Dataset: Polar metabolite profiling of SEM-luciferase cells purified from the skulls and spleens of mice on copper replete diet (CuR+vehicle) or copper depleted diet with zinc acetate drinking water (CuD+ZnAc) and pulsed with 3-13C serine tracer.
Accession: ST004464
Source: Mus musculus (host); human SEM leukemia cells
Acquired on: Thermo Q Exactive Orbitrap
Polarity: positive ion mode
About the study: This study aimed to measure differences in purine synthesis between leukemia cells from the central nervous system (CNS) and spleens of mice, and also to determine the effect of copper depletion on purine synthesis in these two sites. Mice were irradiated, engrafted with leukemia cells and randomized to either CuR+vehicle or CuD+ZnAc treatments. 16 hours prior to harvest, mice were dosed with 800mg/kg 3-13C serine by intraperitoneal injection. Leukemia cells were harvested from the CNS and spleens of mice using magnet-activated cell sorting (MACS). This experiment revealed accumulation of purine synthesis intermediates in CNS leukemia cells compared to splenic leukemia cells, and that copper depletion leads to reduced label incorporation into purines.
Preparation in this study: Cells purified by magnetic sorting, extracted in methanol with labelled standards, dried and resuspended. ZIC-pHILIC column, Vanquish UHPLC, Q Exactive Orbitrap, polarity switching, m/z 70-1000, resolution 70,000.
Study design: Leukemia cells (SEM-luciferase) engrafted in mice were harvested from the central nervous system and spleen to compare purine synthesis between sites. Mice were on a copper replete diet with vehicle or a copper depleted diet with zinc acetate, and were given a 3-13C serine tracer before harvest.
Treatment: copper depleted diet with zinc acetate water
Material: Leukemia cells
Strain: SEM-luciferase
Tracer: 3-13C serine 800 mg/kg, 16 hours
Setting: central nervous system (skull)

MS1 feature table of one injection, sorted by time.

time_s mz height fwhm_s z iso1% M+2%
475 251.179 2.1e5 9 - - -
475 80.947 2.0e5 16 - - -
475 358.351 1.8e5 14 - - -
475 230.023 1.7e5 8 - - -
475 370.313 1.5e5 9 - - -
475 174.075 1.4e5 7 - - -
475 116.143 1.3e5 7 - - -
475 182.077 1.3e5 8 - - -
476 123.040 6.9e5 21 - - -
476 329.131 3.1e5 14 - - -
476 438.195 3.1e5 22 - - -
476 344.212 3.1e5 25 - - -
476 702.098 2.3e5 7 - - -
476 398.088 2.2e5 8 - - -
476 463.063 2.1e5 16 - - -
476 468.360 1.7e5 18 - - -
476 380.318 1.6e5 9 - - -
476 168.157 1.5e5 11 - - -
478 419.059 6.3e5 19 - - -
478 159.148 1.5e5 11 - - -
478 812.582 1.4e5 17 - - -
479 315.068 5.1e5 13 - - -
479 286.239 4.1e5 22 - - -
479 392.015 2.8e5 8 - - -
480 164.066 8.3e5 16 - - -
480 146.092 5.8e5 14 - - -
480 695.099 4.9e5 8 - - -
480 680.116 2.8e5 8 - - -
480 154.100 2.2e5 10 - - -
480 844.407 1.7e5 15 - - -
480 247.160 1.7e5 21 - - -
480 377.184 1.6e5 19 - - -
480 227.099 1.6e5 13 - - -
480 112.075 1.5e5 10 - - -
480 432.030 1.5e5 8 - - -
481 169.058 7.1e5 7 - - -
481 495.037 5.3e5 7 - - -
481 437.067 5.2e5 22 - - -
481 386.007 4.8e5 6 - - -
481 170.117 2.7e5 22 - - -
